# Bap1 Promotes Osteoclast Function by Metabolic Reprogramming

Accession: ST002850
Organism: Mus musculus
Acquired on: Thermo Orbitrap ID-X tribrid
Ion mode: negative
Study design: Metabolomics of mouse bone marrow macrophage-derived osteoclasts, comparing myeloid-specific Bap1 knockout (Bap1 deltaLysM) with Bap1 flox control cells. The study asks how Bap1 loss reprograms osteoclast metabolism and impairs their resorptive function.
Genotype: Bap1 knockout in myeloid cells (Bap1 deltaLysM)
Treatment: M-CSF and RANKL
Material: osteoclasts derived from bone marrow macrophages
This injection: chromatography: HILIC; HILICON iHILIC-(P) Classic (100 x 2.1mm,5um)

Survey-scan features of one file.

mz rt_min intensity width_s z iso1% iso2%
726.751 11.88 9.4e3 12 - - -
404.861 11.88 9.2e3 10 - - -
182.005 11.88 8.9e3 19 - - -
575.818 11.88 8.6e3 10 - - -
404.890 11.88 8.0e3 14 - - -
457.870 11.88 7.8e3 10 - - -
458.833 11.88 7.8e3 10 - - -
286.925 11.88 7.7e3 15 - - -
562.794 11.91 3.7e4 13 - - -
562.801 11.91 3.6e4 14 - - -
538.841 11.91 2.7e4 17 - - -
173.495 11.91 2.6e4 13 - - -
734.728 11.91 1.9e4 15 - - -
750.713 11.91 1.6e4 12 - - -
424.857 11.91 1.3e4 12 - - -
364.361 11.91 1.2e4 12 - - -
681.757 11.91 1.1e4 13 - - -
575.790 11.91 1.1e4 12 - - -
567.804 11.91 1.0e4 12 - - -
684.741 11.91 8.2e3 10 - - -
417.343 11.91 7.4e3 12 - - -
636.751 11.91 7.4e3 15 - - -
82.975 11.91 7.2e3 15 - - -
465.835 11.91 6.5e3 15 - - -
354.904 11.91 4.9e3 15 - - -
156.952 11.91 3.9e3 12 - - -
538.783 11.93 4.1e4 17 - - -
472.807 11.93 3.9e4 15 - - -
424.828 11.93 3.4e4 14 - - -
383.856 11.93 3.3e4 10 - - -
266.914 11.93 3.2e4 15 - - -
514.818 11.93 2.4e4 8 - - -
309.894 11.93 2.2e4 12 - - -
578.775 11.93 2.2e4 14 - - -
269.901 11.93 2.0e4 15 - - -
604.812 11.93 1.9e4 14 - - -
474.885 11.93 1.8e4 12 - - -
312.893 11.93 1.7e4 15 - - -
288.915 11.93 1.6e4 14 - - -
156.991 11.93 1.6e4 14 - - -
253.906 11.93 1.5e4 10 - - -
293.899 11.93 1.5e4 15 - - -
264.935 11.93 1.4e4 12 - - -
578.768 11.93 1.4e4 14 - - -
180.932 11.93 1.4e4 17 - - -
750.702 11.93 1.4e4 10 - - -
187.934 11.93 1.4e4 17 - - -
198.963 11.93 1.3e4 17 - - -
554.814 11.93 1.2e4 15 - - -
488.782 11.93 1.2e4 7 - - -
434.813 11.93 1.1e4 14 - - -
595.787 11.93 1.1e4 8 - - -
469.825 11.93 1.0e4 10 - - -
391.844 11.93 1.0e4 12 - - -
285.932 11.93 9.8e3 12 - - -
636.760 11.93 9.8e3 12 - - -
603.774 11.93 9.4e3 7 - - -
591.763 11.93 9.3e3 5 - - -
372.878 11.93 9.2e3 15 - - -
418.858 11.93 9.1e3 15 - - -
262.955 11.93 9.1e3 19 - - -
766.687 11.93 8.7e3 12 - - -
415.858 11.93 8.6e3 14 - - -
514.879 11.93 8.2e3 14 - - -
242.953 11.93 8.2e3 19 - - -
160.968 11.93 7.6e3 12 - - -
540.781 11.93 7.3e3 12 - - -
484.832 11.93 6.4e3 10 - - -
290.894 11.93 6.3e3 15 - - -
856.664 11.93 6.2e3 17 - - -
424.886 11.93 4.5e3 17 - - -
386.873 11.93 3.6e3 12 - - -
114.980 11.96 4.6e4 21 - - -
342.883 11.96 4.5e4 14 - - -
472.810 11.96 4.2e4 12 - - -
538.777 11.96 3.9e4 14 - - -
184.929 11.96 3.3e4 21 - - -
644.747 11.96 3.2e4 12 - - -
272.901 11.96 3.1e4 15 - - -
448.847 11.96 2.6e4 14 - - -
244.932 11.96 2.5e4 17 - - -
371.846 11.96 2.4e4 12 - - -
304.870 11.96 2.2e4 14 - - -
644.738 11.96 2.2e4 12 - - -
448.790 11.96 2.2e4 7 - - -
368.919 11.96 2.1e4 12 - - -
206.929 11.96 1.9e4 17 - - -
382.818 11.96 1.8e4 14 - - -
302.948 11.96 1.7e4 15 - - -
328.849 11.96 1.6e4 15 - - -
100.988 11.96 1.6e4 20 - - -
144.954 11.96 1.5e4 21 - - -
200.942 11.96 1.5e4 14 - - -
371.875 11.96 1.4e4 8 - - -
554.756 11.96 1.4e4 12 - - -
188.945 11.96 1.3e4 22 - - -
140.940 11.96 1.2e4 21 - - -
359.870 11.96 1.2e4 14 - - -
196.983 11.96 1.2e4 19 - - -
554.806 11.96 1.1e4 12 - - -
203.929 11.96 1.1e4 19 - - -
516.801 11.96 1.1e4 15 - - -
162.965 11.96 1.1e4 15 - - -
222.943 11.96 1.1e4 12 - - -
282.888 11.96 1.1e4 12 - - -
660.721 11.96 1.0e4 10 - - -
218.927 11.96 1.0e4 15 - - -
384.893 11.96 1.0e4 15 - - -
163.937 11.96 9.8e3 17 - - -
594.749 11.96 9.8e3 12 - - -
370.899 11.96 9.2e3 14 - - -
300.872 11.96 7.9e3 12 - - -
514.875 11.96 7.7e3 17 - - -
490.859 11.96 6.4e3 8 - - -
684.730 11.96 6.4e3 8 - - -
288.875 11.96 6.3e3 14 - - -
358.856 11.96 5.9e3 12 - - -
164.982 11.96 5.9e3 24 - - -
288.932 11.96 5.7e3 14 - - -
351.904 11.96 5.3e3 7 - - -
434.873 11.96 3.9e3 14 - - -
166.936 11.99 2.5e4 19 - - -
262.878 11.99 1.9e4 17 - - -
260.937 11.99 1.3e4 15 - - -
554.749 11.99 1.1e4 15 - - -
660.712 11.99 9.9e3 10 - - -
236.919 11.99 9.0e3 17 - - -
474.808 11.99 8.6e3 12 - - -
477.811 11.99 8.2e3 10 - - -
856.677 11.99 7.1e3 12 - - -
375.845 11.99 6.4e3 12 - - -
309.873 11.99 6.2e3 5 - - -
594.741 11.99 5.2e3 15 - - -
384.817 11.99 3.8e3 12 - - -
95.986 12.02 3.0e4 17 - - -
198.905 12.02 2.6e4 21 - - -
194.908 12.02 2.1e4 17 - - -
448.849 12.02 2.0e4 14 - - -
514.822 12.02 1.6e4 7 - - -
100.965 12.02 1.3e4 23 - - -
100.988 12.02 1.2e4 20 - - -
139.975 12.02 1.0e4 14 - - -
434.816 12.02 8.2e3 12 - - -
488.785 12.02 6.6e3 10 - - -
532.770 12.02 6.4e3 12 - - -
464.823 12.02 6.3e3 7 - - -
371.876 12.02 6.2e3 7 - - -
532.776 12.02 5.6e3 10 - - -
179.968 12.02 4.7e3 17 - - -
872.653 12.02 4.1e3 9 - - -
196.906 12.02 4.1e3 9 - - -
127.897 12.02 3.5e3 74 - - -
342.825 12.05 2.1e4 15 - - -
448.791 12.05 1.9e4 9 - - -
276.854 12.05 1.5e4 16 - - -
236.861 12.05 1.2e4 21 - - -
183.935 12.05 9.1e3 17 - - -
196.926 12.05 8.6e3 17 - - -
154.915 12.05 6.9e3 19 - - -
530.796 12.05 6.8e3 12 - - -
206.917 12.05 6.7e3 19 - - -
464.819 12.05 6.1e3 12 - - -
304.888 12.05 5.4e3 14 - - -
450.788 12.05 4.2e3 10 - - -
320.843 12.05 4.0e3 10 - - -
570.731 12.05 3.7e3 9 - - -
72.970 12.08 4.5e4 9 - - -
274.887 12.08 1.1e4 19 - - -
236.931 12.08 7.2e3 48 - - -
378.866 12.08 4.1e3 10 - - -
218.921 12.10 7.5e3 42 - - -
116.962 12.10 5.1e3 13 - - -
234.895 12.10 3.4e3 20 - - -
94.993 12.10 3.1e3 5 - - -
300.924 12.10 2.5e3 9 - - -
290.861 12.10 1.9e3 22 - - -
84.991 12.13 2.4e4 11 - - -
93.009 12.13 1.8e4 16 - - -
123.902 12.13 1.6e4 14 - - -
95.986 12.16 9.4e3 9 - - -
93.019 12.16 4.0e3 16 - - -
72.970 12.19 3.9e4 15 - - -
123.902 12.29 2.3e4 16 - - -
212.912 12.29 2.0e4 23 - - -
118.958 12.29 1.4e4 10 - - -
125.900 12.29 8.3e3 96 - - -
82.041 12.29 7.5e3 25 - - -
125.899 12.29 5.6e3 86 - - -
78.959 12.29 4.2e3 15 - - -
214.911 12.29 1.7e3 12 - - -
296.895 12.29 1.5e3 14 - - -
130.931 12.32 1.5e3 70 - - -
119.035 12.32 1.4e3 12 - - -
141.020 12.36 3.5e3 17 - - -
132.868 12.36 2.2e3 15 - - -
172.063 12.36 1.8e3 12 - - -
156.950 12.36 1.6e3 12 - - -
99.009 12.36 1.3e3 16 - - -
130.087 12.39 1.6e4 10 - - -
105.936 12.39 6.5e3 28 - - -
124.007 12.39 5.4e3 16 - - -
110.985 12.39 1.3e3 14 - - -
96.970 12.42 1.7e4 25 - - -
91.030 12.42 1.2e4 14 - - -
114.936 12.42 4.4e3 31 - - -
156.057 12.42 1.3e3 14 - - -
99.006 12.45 1.3e4 35 - - -
123.902 12.49 1.6e4 6 - - -
95.980 12.49 8.4e3 56 - - -
98.967 12.49 4.4e3 89 - - -
94.993 12.52 1.1e4 15 - - -
135.051 12.52 1.4e3 62 - - -
112.986 12.55 3.6e4 48 - - -
114.020 12.55 5.3e3 76 - - -
212.835 12.55 2.8e3 60 - - -
214.833 12.55 2.1e3 77 - - -
147.030 12.55 1.7e3 29 - - -
93.001 12.58 2.4e4 45 - - -
101.024 12.58 1.3e4 17 - - -
88.004 12.58 7.1e3 41 - - -
324.885 12.58 2.7e3 66 - - -
446.824 12.58 1.3e3 43 - - -
144.020 12.58 1.3e3 33 - - -
112.052 12.61 2.4e4 27 - - -
88.040 12.61 2.4e4 58 - - -
123.902 12.61 1.9e4 19 - - -
130.087 12.61 1.6e4 17 - - -
340.916 12.61 1.9e3 31 - - -
99.009 12.61 1.6e3 17 - - -
93.009 12.65 3.8e4 46 - - -
87.009 12.65 1.4e4 10 - - -
91.030 12.65 1.2e4 8 1 8 -
155.002 12.65 1.2e4 52 - - -
82.041 12.65 9.1e3 17 - - -
141.021 12.65 3.7e3 52 - - -
238.892 12.65 2.2e3 105 - - -
194.869 12.65 1.7e3 66 - - -
116.959 12.68 1.5e4 15 - - -
116.928 12.68 9.4e3 62 - - -
378.830 12.68 1.8e3 10 - - -
78.959 12.71 3.6e3 12 - - -
145.052 12.71 1.4e3 52 - - -
134.047 12.74 1.8e4 21 - - -
166.054 12.74 1.1e4 39 - - -
156.950 12.74 2.5e3 29 - - -
121.041 12.77 1.7e4 12 - - -
91.040 12.77 1.2e4 12 - - -
172.063 12.77 2.5e3 50 - - -
149.047 12.77 2.3e3 83 - - -
174.952 12.77 2.0e3 31 - - -
122.036 12.77 2.0e3 54 - - -
133.052 12.77 1.7e3 44 - - -
432.841 12.77 1.6e3 116 - - -
99.009 12.77 1.5e3 31 - - -
430.850 12.77 1.4e3 27 - - -
156.057 12.77 1.3e3 17 - - -
196.939 12.81 4.6e4 15 - - -
123.902 12.81 1.6e4 12 - - -
92.022 12.81 7.5e3 371 - - -
205.160 12.81 2.6e3 115 - - -
592.829 12.81 1.4e3 35 - - -
159.031 12.81 1.4e3 89 - - -
156.942 12.81 1.3e3 23 - - -
298.906 12.84 2.5e3 39 - - -
364.877 12.84 2.0e3 42 - - -
302.903 12.84 1.4e3 50 - - -
460.831 12.84 1.3e3 91 - - -
270.102 12.84 1.3e3 56 - - -
93.019 12.87 4.3e3 35 - - -
101.024 12.90 1.6e4 23 - - -
94.993 12.90 1.3e4 23 - - -
130.087 12.94 1.7e4 13 - - -
83.025 12.97 2.9e4 8 - - -
96.970 12.97 1.5e4 13 - - -
91.030 12.97 1.3e4 19 - - -
82.041 12.97 9.0e3 12 - - -
94.980 12.97 7.6e3 10 - - -
91.022 12.97 6.2e3 8 - - -
78.959 12.97 3.9e3 13 - - -
317.860 12.97 1.5e3 54 - - -
112.052 13.00 2.1e4 8 - - -
438.848 13.00 2.2e3 31 - - -
87.004 13.00 1.9e3 112 - - -
153.103 13.00 1.4e3 15 - - -
83.025 13.03 3.4e4 23 - - -
116.035 13.03 1.1e4 31 - - -
93.001 13.06 2.4e4 39 - - -
130.087 13.06 1.7e4 29 - - -
91.030 13.06 1.2e4 6 - - -
155.002 13.06 1.2e4 12 - - -
166.054 13.06 1.1e4 35 1 10 -
94.993 13.10 1.4e4 8 - - -
82.041 13.10 9.6e3 12 - - -
111.020 13.10 8.4e3 79 - - -
88.004 13.10 7.9e3 85 - - -
78.959 13.10 3.2e3 10 - - -
156.944 13.13 7.4e3 8 - - -
114.936 13.13 4.7e3 48 - - -
112.052 13.16 2.1e4 8 - - -
134.047 13.19 1.8e4 33 - - -
95.980 13.19 8.7e3 76 - - -
123.902 13.22 1.5e4 19 - - -
91.030 13.22 1.4e4 39 - - -
94.001 13.22 1.6e3 51 - - -
144.057 13.22 1.4e3 93 - - -
96.970 13.26 1.3e4 14 - - -
196.867 13.26 1.4e3 79 - - -
89.024 13.29 3.5e4 35 - - -
78.959 13.29 3.5e3 29 - - -
91.040 13.32 1.3e4 17 - - -
196.939 13.35 4.3e4 21 - - -
99.020 13.35 2.2e4 10 - - -
75.009 13.35 1.7e4 12 - - -
101.024 13.35 1.5e4 12 - - -
82.041 13.35 1.0e4 19 - - -
147.030 13.39 2.4e3 109 - - -
99.009 13.42 1.4e3 19 - - -
128.035 13.45 3.0e4 15 - - -
112.052 13.45 2.2e4 33 - - -
91.024 13.45 3.5e3 14 - - -
156.950 13.45 3.1e3 17 - - -
87.009 13.48 1.6e4 12 - - -
123.902 13.48 1.4e4 76 - - -
173.496 13.48 4.5e3 44 - - -
114.936 13.48 3.9e3 17 - - -
101.024 13.51 1.8e4 27 - - -
156.030 13.51 1.4e3 128 - - -
82.041 13.58 1.0e4 10 - - -
100.986 13.61 4.0e4 10 - - -
116.035 13.61 1.2e4 14 - - -
126.905 13.61 9.7e3 73 - - -
93.019 13.61 4.1e3 12 - - -
278.887 13.61 1.8e3 78 - - -
133.052 13.61 1.7e3 21 - - -
181.062 13.61 1.5e3 117 - - -
124.007 13.61 1.4e3 14 - - -
178.062 13.61 1.3e3 48 - - -
116.928 13.64 1.0e4 25 - - -
89.024 13.68 3.6e4 23 - - -
93.009 13.68 3.3e4 105 - - -
115.051 13.68 1.1e4 113 - - -
156.942 13.68 1.3e3 53 - - -
94.993 13.74 2.1e4 39 - - -
94.980 13.74 7.0e3 12 - - -
174.964 13.77 1.5e3 33 - - -
75.009 13.80 2.5e4 33 - - -
130.087 13.80 1.8e4 33 - - -
91.030 13.80 1.2e4 20 - - -
161.036 13.80 1.3e3 179 - - -
116.928 13.84 1.1e4 8 - - -
160.040 13.84 1.3e3 88 - - -
196.939 13.87 4.3e4 10 - - -
101.024 13.87 1.5e4 12 - - -
114.936 13.87 3.6e3 27 - - -
82.041 13.91 9.8e3 20 - - -
121.041 13.94 1.7e4 49 - - -
155.002 13.94 1.3e4 10 - - -
96.977 13.94 5.0e3 41 - - -
174.962 13.94 3.4e3 8 - - -
156.950 13.94 2.5e3 72 - - -
94.982 13.94 2.5e3 37 - - -
74.025 13.97 2.0e4 8 - - -
99.020 13.97 1.9e4 12 1 5 -
82.030 13.97 7.1e3 138 - - -
106.041 13.97 5.7e3 138 - - -
410.859 13.97 1.4e3 90 - - -
82.041 14.00 9.8e3 18 - - -
100.986 14.04 4.1e4 16 - - -
83.025 14.04 3.7e4 12 - - -
144.975 14.04 2.7e4 33 - - -
112.052 14.04 2.1e4 37 - - -
173.497 14.04 4.4e3 25 - - -
78.959 14.04 3.3e3 17 - - -
133.052 14.07 1.8e3 39 - - -
126.905 14.10 9.1e3 27 - - -
96.970 14.13 1.6e4 82 - - -
91.040 14.13 1.4e4 29 - - -
94.993 14.17 2.7e4 10 - - -
135.045 14.20 1.1e4 84 - - -
151.061 14.20 2.3e3 122 - - -
683.267 14.23 7.3e3 21 1 38 -
256.918 14.23 2.8e3 76 - - -
127.015 14.26 8.4e3 97 - - -
592.830 14.26 2.4e3 45 - - -
278.900 14.29 1.3e3 109 - - -
94.993 14.33 2.9e4 23 - - -
102.020 14.33 6.3e3 120 - - -
93.019 14.33 4.0e3 25 - - -
112.986 14.39 3.7e4 55 - - -
121.041 14.39 1.5e4 14 - - -
89.024 14.42 4.0e4 57 - - -
130.087 14.42 1.7e4 12 - - -
95.980 14.42 8.2e3 51 - - -
173.496 14.42 4.4e3 21 - - -
133.052 14.42 1.5e3 23 - - -
232.925 14.42 1.3e3 161 - - -
116.035 14.46 1.3e4 70 - - -
88.004 14.46 8.7e3 39 - - -
194.952 14.46 1.5e3 49 - - -
112.052 14.49 2.0e4 14 - - -
